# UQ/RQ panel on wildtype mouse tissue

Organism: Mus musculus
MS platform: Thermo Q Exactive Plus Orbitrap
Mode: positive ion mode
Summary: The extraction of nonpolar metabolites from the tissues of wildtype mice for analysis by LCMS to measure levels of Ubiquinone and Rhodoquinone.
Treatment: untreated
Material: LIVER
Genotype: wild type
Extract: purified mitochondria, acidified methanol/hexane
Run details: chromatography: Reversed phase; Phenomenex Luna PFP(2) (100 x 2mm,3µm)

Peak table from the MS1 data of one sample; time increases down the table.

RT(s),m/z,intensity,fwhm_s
583,641.655,1.8e4,2
584,937.532,4.9e4,3
584,612.715,2.9e4,1
584,817.020,2.9e4,1
584,965.957,2.3e4,2
584,689.724,2.3e4,1
584,848.007,2.3e4,2
584,822.031,2.1e4,3
584,803.033,2.1e4,1
584,873.982,3.7e4,4
584,856.495,3.6e4,1
584,845.486,3.4e4,1
584,953.953,2.3e4,1
584,775.576,2.2e4,1
584,680.693,1.8e4,1
584,685.391,3.8e4,2
584,970.399,3.6e4,2
584,852.992,3.1e4,1
584,614.634,2.8e4,2
584,702.184,2.1e4,2
584,629.136,1.9e4,2
584,618.656,1.9e4,1
584,879.993,4.2e4,3
584,840.474,4.0e4,1
584,898.998,3.2e4,4
584,862.982,3.1e4,1
584,639.655,2.3e4,1
584,948.966,2.1e4,1
584,760.473,1.8e4,1
584,617.789,1.7e4,2
584,889.488,5.8e4,2
584,835.021,4.9e4,2
584,936.511,4.5e4,3
584,903.989,4.0e4,1
584,868.986,3.9e4,4
584,961.437,3.5e4,1
584,917.979,3.3e4,2
584,851.002,2.9e4,1
584,941.957,2.8e4,4
584,996.421,2.5e4,2
